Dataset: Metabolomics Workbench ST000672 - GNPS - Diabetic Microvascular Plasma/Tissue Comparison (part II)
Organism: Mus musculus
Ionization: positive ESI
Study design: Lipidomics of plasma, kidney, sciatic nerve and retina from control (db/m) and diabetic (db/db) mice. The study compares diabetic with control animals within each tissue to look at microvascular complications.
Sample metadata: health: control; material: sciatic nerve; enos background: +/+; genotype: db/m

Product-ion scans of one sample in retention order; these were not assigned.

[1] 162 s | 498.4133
major [>50%] at m/z 498.4146.
moderate [15-50%] at m/z 466.3267.
minor [<15%] at m/z 85.0308 / 88.1177 / 216.0638 / 294.3131 / 312.3233 / 344.9322 / 372.9713 / 392.2864 / 395.2946 / 399.2464 / 448.3091 / 448.3262 / 454.3571 / 463.1058.

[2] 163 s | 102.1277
major [>50%] at m/z 60.0480 / 102.1298.
moderate [15-50%] at m/z 60.0845.
minor [<15%] at m/z 58.0678.

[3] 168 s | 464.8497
major [>50%] at m/z 310.3069 / 433.2941.
moderate [15-50%] at m/z 256.9812 / 292.3016 / 390.2697 / 416.2670 / 446.2947.
minor [<15%] at m/z 59.0607 / 184.0716.

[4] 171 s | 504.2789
major [>50%] at m/z 443.2223 / 504.2805.
minor [<15%] at m/z 161.9600 / 162.9504 / 387.1961 / 445.2731 / 461.2292.

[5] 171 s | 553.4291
major [>50%] at m/z 466.3273 / 553.4302.
moderate [15-50%] at m/z 88.1137 / 495.3636.
minor [<15%] at m/z 294.3141 / 312.3286 / 448.3185 / 494.3504.

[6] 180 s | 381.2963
major [>50%] at m/z 381.2982.
minor [<15%] at m/z 59.0635 / 88.1132 / 102.1288 / 154.9333 / 172.9420 / 195.1254 / 196.1241 / 214.9545 / 214.9918 / 216.9443 / 227.1456 / 260.9563 / 265.2709 / 280.0972 / 280.1286 / 320.9205 / 321.0185 / 321.2100 / 323.2272 / 363.3102 / 364.3145.

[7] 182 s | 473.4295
major [>50%] at m/z 88.1132 / 473.4292.
minor [<15%] at m/z 88.0770 / 413.2656.

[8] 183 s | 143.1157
major [>50%] at m/z 101.1085 / 143.1184.
moderate [15-50%] at m/z 59.0634 / 84.0821 / 102.0932.
minor [<15%] at m/z 60.0469 / 60.0832 / 125.1086.

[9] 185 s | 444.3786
major [>50%] at m/z 324.2283 / 444.3817.
moderate [15-50%] at m/z 59.0632 / 100.1126 / 310.2121 / 323.2233.
minor [<15%] at m/z 83.0862 / 165.0889 / 185.1176 / 257.2654 / 309.2087 / 315.1793 / 342.2389 / 383.2529 / 384.2481 / 384.2798 / 399.2549 / 426.3831 / 427.3043 / 427.3817.

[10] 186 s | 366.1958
major [>50%] at m/z 88.1133 / 279.0900 / 366.1987.
moderate [15-50%] at m/z 223.1125 / 331.2465 / 349.3074.
minor [<15%] at m/z 127.0466 / 201.0457 / 279.1137 / 282.2041 / 283.1390 / 286.8907 / 325.2360 / 331.9533 / 349.2916.

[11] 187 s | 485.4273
major [>50%] at m/z 323.2255 / 324.2289.
moderate [15-50%] at m/z 384.2457 / 425.3097 / 485.4250.
minor [<15%] at m/z 100.1120 / 307.2450 / 341.2389 / 342.2320 / 364.2470 / 365.2520 / 365.2965 / 367.2747 / 383.2455 / 383.2938 / 384.2838 / 425.2044 / 425.2472 / 425.3554.

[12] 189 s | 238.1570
major [>50%] at m/z 137.0353 / 196.1450 / 221.1529.
moderate [15-50%] at m/z 84.0827 / 88.1174 / 105.0680 / 112.0504 / 154.0624 / 175.0939 / 179.1561 / 196.1075 / 203.1054 / 221.1378.
minor [<15%] at m/z 54.9895 / 59.0543 / 137.0708 / 154.0932 / 154.1055 / 165.0530 / 182.0853 / 195.1067.
